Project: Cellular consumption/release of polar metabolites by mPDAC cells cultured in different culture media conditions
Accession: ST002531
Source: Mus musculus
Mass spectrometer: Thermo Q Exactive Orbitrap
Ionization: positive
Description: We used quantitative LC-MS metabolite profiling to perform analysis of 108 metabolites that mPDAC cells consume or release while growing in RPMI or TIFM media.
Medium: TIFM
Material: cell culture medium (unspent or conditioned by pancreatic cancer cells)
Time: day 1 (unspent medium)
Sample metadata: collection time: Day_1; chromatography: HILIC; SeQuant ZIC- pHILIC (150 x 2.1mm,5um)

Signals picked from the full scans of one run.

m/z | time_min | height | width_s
409.188 | 6.95 | 2.3e5 | 11
197.019 | 6.95 | 2.1e5 | 10
416.186 | 6.95 | 1.9e5 | 12
204.134 | 6.95 | 1.8e5 | 14
270.037 | 6.95 | 8.6e4 | 6
146.060 | 6.97 | 7.9e5 | 18
144.081 | 6.97 | 6.0e5 | 12
170.061 | 6.97 | 3.2e5 | 14
415.212 | 6.97 | 2.5e5 | 80
391.285 | 6.97 | 2.5e5 | 76
865.327 | 6.97 | 1.5e5 | 11
150.081 | 6.97 | 1.3e5 | 7
212.106 | 6.97 | 1.1e5 | 18
341.136 | 6.97 | 9.2e4 | 7
159.092 | 6.99 | 7.0e5 | 19
143.073 | 6.99 | 1.6e5 | 15
166.054 | 6.99 | 1.4e5 | 42
394.353 | 6.99 | 1.1e5 | 10
264.160 | 6.99 | 7.9e4 | 25
250.989 | 6.99 | 7.1e4 | 16
152.945 | 6.99 | 5.2e4 | 16
118.123 | 7.01 | 3.0e5 | 13
216.135 | 7.01 | 2.8e5 | 15
239.107 | 7.01 | 2.1e5 | 20
176.129 | 7.01 | 1.4e5 | 12
200.055 | 7.01 | 1.3e5 | 14
112.087 | 7.01 | 1.1e5 | 60
279.160 | 7.01 | 8.5e4 | 50
464.258 | 7.01 | 8.2e4 | 8
90.092 | 7.03 | 5.0e5 | 17
205.109 | 7.03 | 1.9e5 | 7
159.508 | 7.03 | 1.9e5 | 5
147.064 | 7.03 | 1.1e5 | 10
259.191 | 7.03 | 1.0e5 | 26
220.134 | 7.03 | 9.6e4 | 12
113.108 | 7.03 | 8.6e4 | 16
119.093 | 7.03 | 7.3e4 | 16
118.082 | 7.05 | 4.3e5 | 11
277.200 | 7.05 | 2.2e5 | 68
155.155 | 7.05 | 2.1e5 | 17
207.105 | 7.05 | 1.2e5 | 6
262.145 | 7.05 | 9.5e4 | 19
149.024 | 7.05 | 9.4e4 | 7
157.171 | 7.05 | 8.5e4 | 52
865.301 | 7.05 | 8.3e4 | 24
213.124 | 7.05 | 8.0e4 | 52
408.369 | 7.05 | 6.6e4 | 7
352.322 | 7.05 | 6.1e4 | 17
149.060 | 7.05 | 5.8e4 | 22
138.055 | 7.07 | 1.2e5 | 23
257.170 | 7.07 | 1.0e5 | 14
335.019 | 7.07 | 9.3e4 | 10
91.114 | 7.07 | 7.3e4 | 13
202.108 | 7.07 | 6.9e4 | 23
158.118 | 7.07 | 6.3e4 | 29
160.076 | 7.07 | 5.6e4 | 8
187.108 | 7.07 | 5.5e4 | 11
586.866 | 7.09 | 6.1e4 | 10
553.795 | 7.11 | 8.0e4 | 8
168.124 | 7.11 | 7.3e4 | 38
192.139 | 7.11 | 6.7e4 | 14
196.081 | 7.11 | 5.8e4 | 8
209.154 | 7.11 | 5.2e4 | 11
208.109 | 7.11 | 4.4e4 | 14
151.058 | 7.13 | 1.2e5 | 8
212.150 | 7.13 | 6.3e4 | 29
152.094 | 7.15 | 1.0e5 | 20
145.986 | 7.15 | 7.2e4 | 42
512.175 | 7.15 | 6.8e4 | 14
347.863 | 7.15 | 6.2e4 | 6
227.066 | 7.15 | 5.7e4 | 6
83.171 | 7.15 | 5.2e4 | 6
180.676 | 7.15 | 4.5e4 | 7
119.084 | 7.17 | 1.3e5 | 13
267.079 | 7.17 | 1.2e5 | 17
426.045 | 7.17 | 9.4e4 | 18
138.092 | 7.17 | 5.9e4 | 10
205.085 | 7.19 | 4.9e5 | 17
168.077 | 7.19 | 4.0e5 | 51
166.108 | 7.19 | 3.7e5 | 78
244.107 | 7.19 | 2.9e5 | 13
159.506 | 7.19 | 1.1e5 | 6
252.145 | 7.19 | 6.2e4 | 20
401.248 | 7.19 | 4.7e4 | 18
106.981 | 7.19 | 4.2e4 | 14
133.064 | 7.19 | 4.2e4 | 16
169.098 | 7.19 | 4.2e4 | 34
176.094 | 7.21 | 5.6e5 | 18
455.182 | 7.21 | 1.5e5 | 12
194.103 | 7.21 | 1.1e5 | 17
152.032 | 7.21 | 7.7e4 | 14
288.057 | 7.21 | 7.4e4 | 12
198.076 | 7.21 | 6.8e4 | 11
276.145 | 7.21 | 6.2e4 | 26
229.155 | 7.21 | 5.3e4 | 19
246.171 | 7.21 | 5.2e4 | 23
223.665 | 7.21 | 5.1e4 | 10
469.808 | 7.21 | 5.0e4 | 23
232.650 | 7.21 | 4.1e4 | 10
348.067 | 7.23 | 4.3e5 | 16
245.091 | 7.23 | 4.1e5 | 14
280.140 | 7.23 | 1.4e5 | 13
245.150 | 7.23 | 1.0e5 | 26
153.078 | 7.23 | 9.1e4 | 11
189.149 | 7.23 | 7.7e4 | 47
113.048 | 7.23 | 7.3e4 | 5
616.177 | 7.23 | 7.2e4 | 17
216.124 | 7.23 | 6.4e4 | 23
380.132 | 7.23 | 6.0e4 | 16
184.145 | 7.23 | 4.5e4 | 18
135.092 | 7.23 | 4.3e4 | 8
136.105 | 7.23 | 4.2e4 | 10
158.611 | 7.23 | 3.9e4 | 7
257.150 | 7.25 | 2.1e5 | 76
581.429 | 7.25 | 1.1e5 | 13
174.097 | 7.25 | 1.0e5 | 43
285.120 | 7.25 | 8.3e4 | 14
222.098 | 7.25 | 8.1e4 | 16
416.216 | 7.25 | 8.0e4 | 20
772.078 | 7.25 | 7.7e4 | 10
219.077 | 7.25 | 7.4e4 | 36
282.049 | 7.25 | 5.9e4 | 12
253.124 | 7.25 | 5.3e4 | 6
203.103 | 7.25 | 5.3e4 | 19
169.081 | 7.25 | 4.6e4 | 12
179.031 | 7.25 | 4.3e4 | 7
136.062 | 7.25 | 4.2e4 | 7
227.562 | 7.25 | 3.8e4 | 6
102.128 | 7.26 | 1.7e5 | 17
424.029 | 7.26 | 9.2e4 | 8
347.071 | 7.26 | 8.7e4 | 20
134.064 | 7.26 | 8.6e4 | 18
230.125 | 7.26 | 7.5e4 | 14
267.110 | 7.26 | 6.8e4 | 11
335.042 | 7.26 | 6.7e4 | 7
199.170 | 7.26 | 6.2e4 | 34
350.420 | 7.26 | 5.4e4 | 16
336.085 | 7.26 | 4.2e4 | 7
244.104 | 7.28 | 1.9e5 | 14
226.181 | 7.28 | 1.3e5 | 29
191.093 | 7.28 | 1.1e5 | 14
198.113 | 7.28 | 1.0e5 | 55
334.191 | 7.28 | 6.8e4 | 19
278.249 | 7.28 | 4.5e4 | 6
193.112 | 7.28 | 4.0e4 | 6
229.123 | 7.30 | 2.4e5 | 12
116.073 | 7.30 | 2.1e5 | 13
264.167 | 7.30 | 2.0e5 | 11
167.101 | 7.30 | 1.1e5 | 12
302.148 | 7.30 | 8.6e4 | 40
553.838 | 7.30 | 7.4e4 | 7
141.066 | 7.30 | 7.1e4 | 35
137.071 | 7.30 | 6.3e4 | 14
419.317 | 7.30 | 5.8e4 | 19
163.076 | 7.30 | 4.8e4 | 6
605.248 | 7.30 | 4.5e4 | 12
181.015 | 7.30 | 4.5e4 | 10
193.120 | 7.30 | 3.9e4 | 16
129.076 | 7.32 | 5.3e5 | 14
296.157 | 7.32 | 4.3e5 | 11
131.054 | 7.32 | 9.6e4 | 35
166.094 | 7.32 | 9.6e4 | 12
317.208 | 7.32 | 9.2e4 | 7
289.161 | 7.32 | 9.1e4 | 12
156.139 | 7.32 | 5.4e4 | 23
248.114 | 7.32 | 5.3e4 | 11
151.059 | 7.32 | 5.0e4 | 12
344.229 | 7.32 | 4.7e4 | 5
268.105 | 7.32 | 4.2e4 | 12
218.139 | 7.32 | 4.0e4 | 12
212.067 | 7.32 | 3.9e4 | 8
123.056 | 7.34 | 4.3e5 | 5
164.094 | 7.34 | 4.1e5 | 14
146.083 | 7.34 | 1.7e5 | 11
267.167 | 7.34 | 1.1e5 | 8
240.171 | 7.34 | 8.3e4 | 53
213.143 | 7.34 | 7.2e4 | 8
90.055 | 7.34 | 6.2e4 | 34
173.117 | 7.34 | 6.2e4 | 13
243.074 | 7.34 | 6.0e4 | 12
240.110 | 7.34 | 5.3e4 | 19
172.153 | 7.34 | 5.0e4 | 19
360.180 | 7.34 | 4.7e4 | 14
200.104 | 7.34 | 4.4e4 | 11
586.856 | 7.34 | 3.9e4 | 7
196.111 | 7.36 | 6.5e5 | 11
171.077 | 7.36 | 5.1e5 | 20
178.123 | 7.36 | 3.2e5 | 36
129.066 | 7.36 | 1.9e5 | 13
269.071 | 7.36 | 1.7e5 | 12
184.109 | 7.36 | 8.6e4 | 52
147.081 | 7.36 | 4.7e4 | 16
172.061 | 7.38 | 4.5e5 | 10
218.093 | 7.38 | 3.8e5 | 8
292.151 | 7.38 | 2.0e5 | 10
209.115 | 7.38 | 1.3e5 | 11
104.067 | 7.38 | 1.0e5 | 23
151.036 | 7.38 | 6.0e4 | 19
190.085 | 7.38 | 4.7e4 | 7
177.124 | 7.38 | 4.6e4 | 16
280.155 | 7.38 | 4.2e4 | 17
138.095 | 7.40 | 2.2e5 | 11
268.151 | 7.40 | 1.3e5 | 11
167.113 | 7.40 | 1.2e5 | 13
223.150 | 7.40 | 1.1e5 | 17
302.276 | 7.40 | 1.1e5 | 18
179.049 | 7.40 | 8.0e4 | 12
227.044 | 7.40 | 7.9e4 | 8
246.134 | 7.40 | 7.1e4 | 14
84.045 | 7.40 | 5.4e4 | 7
405.201 | 7.40 | 5.2e4 | 17
388.255 | 7.40 | 4.4e4 | 6
79.990 | 7.40 | 4.1e4 | 7
301.172 | 7.43 | 9.1e4 | 17
162.097 | 7.43 | 8.3e4 | 32
108.068 | 7.43 | 6.4e4 | 30
286.106 | 7.43 | 6.0e4 | 13
175.108 | 7.43 | 5.5e4 | 41
101.108 | 7.43 | 4.7e4 | 10
192.062 | 7.43 | 4.4e4 | 17
157.074 | 7.45 | 1.0e6 | 14
261.122 | 7.45 | 3.5e5 | 45
86.060 | 7.45 | 3.0e5 | 48
161.074 | 7.45 | 2.5e5 | 7
121.040 | 7.45 | 1.1e5 | 7
180.077 | 7.45 | 1.0e5 | 10
228.098 | 7.45 | 9.7e4 | 14
316.191 | 7.45 | 9.4e4 | 24
335.004 | 7.45 | 6.2e4 | 6
369.178 | 7.45 | 6.1e4 | 7
234.088 | 7.45 | 4.8e4 | 6
278.212 | 7.45 | 4.7e4 | 10
131.082 | 7.45 | 3.9e4 | 10
192.112 | 7.45 | 3.8e4 | 10
152.102 | 7.47 | 2.7e5 | 8
104.075 | 7.47 | 1.1e5 | 12
342.203 | 7.47 | 9.8e4 | 49
134.091 | 7.47 | 8.5e4 | 10
152.057 | 7.47 | 5.8e4 | 12
171.121 | 7.47 | 5.2e4 | 7
226.083 | 7.47 | 5.2e4 | 10
184.072 | 7.49 | 7.4e5 | 12
156.077 | 7.49 | 3.0e5 | 54
179.056 | 7.49 | 1.5e5 | 12
181.100 | 7.49 | 7.1e4 | 14
168.947 | 7.49 | 6.2e4 | 14
161.093 | 7.49 | 4.6e4 | 14
243.135 | 7.49 | 4.3e4 | 10
140.048 | 7.51 | 1.2e5 | 8
258.182 | 7.51 | 4.8e4 | 11
142.117 | 7.51 | 4.1e4 | 10
391.962 | 7.51 | 3.9e4 | 16
148.118 | 7.53 | 1.4e5 | 47
162.078 | 7.53 | 1.1e5 | 11
401.888 | 7.53 | 5.0e4 | 22
496.422 | 7.53 | 4.1e4 | 11
72.081 | 7.55 | 9.8e5 | 4
128.954 | 7.55 | 3.8e5 | 47
137.083 | 7.55 | 1.3e5 | 30
136.043 | 7.55 | 9.9e4 | 43
119.083 | 7.55 | 8.5e4 | 14
147.081 | 7.55 | 6.2e4 | 26
600.851 | 7.55 | 5.2e4 | 16
243.080 | 7.57 | 2.8e5 | 12
283.073 | 7.57 | 1.9e5 | 12
129.103 | 7.57 | 1.4e5 | 22
120.066 | 7.57 | 7.6e4 | 36
212.128 | 7.57 | 7.4e4 | 16
217.119 | 7.57 | 6.4e4 | 30
232.191 | 7.57 | 6.0e4 | 13
238.200 | 7.57 | 5.9e4 | 28
105.068 | 7.57 | 5.1e4 | 24
350.327 | 7.57 | 4.9e4 | 20
130.071 | 7.59 | 9.3e4 | 16
286.153 | 7.59 | 9.2e4 | 12
107.674 | 7.59 | 9.1e4 | 5
182.132 | 7.59 | 8.1e4 | 11
383.219 | 7.59 | 7.0e4 | 19
144.066 | 7.59 | 6.7e4 | 19
106.075 | 7.59 | 6.6e4 | 25
275.278 | 7.59 | 4.5e4 | 14
231.135 | 7.59 | 4.3e4 | 20
264.156 | 7.61 | 5.7e5 | 12
240.143 | 7.61 | 3.8e5 | 72
280.166 | 7.61 | 2.8e5 | 68
247.149 | 7.61 | 2.1e5 | 10
131.084 | 7.61 | 1.7e5 | 7
229.200 | 7.61 | 1.2e5 | 43
177.116 | 7.61 | 9.1e4 | 13
187.108 | 7.61 | 7.2e4 | 23
138.044 | 7.61 | 6.3e4 | 7
408.369 | 7.61 | 5.7e4 | 28
570.459 | 7.61 | 5.7e4 | 24
117.452 | 7.61 | 4.6e4 | 8
155.118 | 7.61 | 4.3e4 | 23
118.082 | 7.63 | 8.8e5 | 11
170.093 | 7.63 | 5.4e5 | 14
118.081 | 7.63 | 3.3e5 | 14
118.093 | 7.63 | 3.1e5 | 14
193.134 | 7.63 | 2.1e5 | 92
195.135 | 7.63 | 1.8e5 | 18
378.170 | 7.63 | 1.5e5 | 10
368.219 | 7.63 | 1.3e5 | 11
178.108 | 7.63 | 1.1e5 | 17
201.113 | 7.63 | 5.6e4 | 23
133.063 | 7.63 | 5.2e4 | 20
84.081 | 7.65 | 3.9e5 | 13
212.085 | 7.65 | 2.3e5 | 16
196.064 | 7.65 | 2.0e5 | 16
341.174 | 7.65 | 1.8e5 | 11
310.311 | 7.65 | 1.6e5 | 7
236.145 | 7.65 | 1.5e5 | 18
360.199 | 7.65 | 1.3e5 | 11
213.094 | 7.65 | 1.3e5 | 7
243.120 | 7.65 | 1.0e5 | 16
163.108 | 7.65 | 8.3e4 | 54
298.177 | 7.65 | 6.6e4 | 10
188.457 | 7.65 | 6.6e4 | 10
245.142 | 7.65 | 6.5e4 | 6
135.103 | 7.65 | 6.3e4 | 7
271.380 | 7.65 | 6.3e4 | 10
173.116 | 7.65 | 6.2e4 | 13
99.431 | 7.65 | 5.8e4 | 8
264.963 | 7.65 | 5.8e4 | 12
176.483 | 7.65 | 5.7e4 | 13
134.118 | 7.65 | 5.5e4 | 22
903.641 | 7.65 | 5.4e4 | 11
312.402 | 7.65 | 5.2e4 | 14
186.113 | 7.65 | 4.5e4 | 16
228.196 | 7.66 | 7.0e5 | 76
118.092 | 7.66 | 5.3e5 | 12
118.097 | 7.66 | 3.4e5 | 10
130.092 | 7.66 | 3.3e5 | 12
130.083 | 7.66 | 2.6e5 | 11
130.093 | 7.66 | 1.7e5 | 14
638.011 | 7.66 | 1.5e5 | 8
315.159 | 7.66 | 1.5e5 | 14
411.286 | 7.66 | 1.2e5 | 12
553.842 | 7.66 | 1.1e5 | 6
130.100 | 7.66 | 1.0e5 | 19
183.161 | 7.66 | 9.7e4 | 49
199.145 | 7.66 | 9.3e4 | 38
262.150 | 7.66 | 9.3e4 | 10
261.145 | 7.66 | 9.2e4 | 14
300.203 | 7.66 | 8.2e4 | 46
328.219 | 7.66 | 7.2e4 | 18
662.498 | 7.66 | 7.1e4 | 23
142.087 | 7.66 | 7.0e4 | 34
586.862 | 7.66 | 6.3e4 | 18
301.950 | 7.66 | 6.0e4 | 12
227.562 | 7.66 | 4.6e4 | 7
98.952 | 7.66 | 4.2e4 | 10
122.100 | 7.68 | 1.8e5 | 12
254.125 | 7.68 | 1.3e5 | 14
335.037 | 7.68 | 9.6e4 | 10
159.563 | 7.68 | 9.0e4 | 12
130.103 | 7.68 | 8.1e4 | 12
125.108 | 7.68 | 8.0e4 | 18
176.129 | 7.68 | 7.2e4 | 20
231.125 | 7.68 | 6.8e4 | 43
346.195 | 7.68 | 6.4e4 | 20
360.180 | 7.68 | 6.3e4 | 18
165.625 | 7.68 | 6.2e4 | 14
177.128 | 7.68 | 5.5e4 | 14
109.809 | 7.68 | 5.4e4 | 10
119.329 | 7.68 | 5.3e4 | 17
85.261 | 7.68 | 5.2e4 | 11
146.713 | 7.68 | 5.2e4 | 8
424.364 | 7.68 | 5.1e4 | 24
283.166 | 7.68 | 4.8e4 | 29
356.219 | 7.70 | 7.7e5 | 11
329.175 | 7.70 | 6.5e5 | 11
144.102 | 7.70 | 5.6e5 | 17
76.094 | 7.70 | 2.6e5 | 13
162.051 | 7.70 | 2.4e5 | 12
455.422 | 7.70 | 2.1e5 | 13
290.270 | 7.70 | 1.5e5 | 35
139.018 | 7.70 | 1.4e5 | 23
164.130 | 7.70 | 1.3e5 | 11
202.043 | 7.70 | 1.1e5 | 20
117.066 | 7.70 | 1.0e5 | 19
158.097 | 7.70 | 9.7e4 | 13
96.081 | 7.70 | 8.7e4 | 13
350.415 | 7.70 | 8.5e4 | 13
170.118 | 7.70 | 8.0e4 | 50
114.092 | 7.70 | 7.9e4 | 8
310.238 | 7.70 | 7.9e4 | 55
174.088 | 7.70 | 7.4e4 | 30
174.113 | 7.70 | 6.7e4 | 44
399.892 | 7.70 | 6.4e4 | 44
256.782 | 7.70 | 6.3e4 | 14
163.076 | 7.70 | 5.9e4 | 16
203.103 | 7.70 | 5.8e4 | 11
171.139 | 7.70 | 5.6e4 | 13
142.123 | 7.70 | 5.5e4 | 11
341.051 | 7.70 | 5.0e4 | 8
74.852 | 7.70 | 4.6e4 | 6
158.154 | 7.72 | 4.9e5 | 35
250.115 | 7.72 | 2.8e5 | 10
100.112 | 7.72 | 1.3e5 | 32
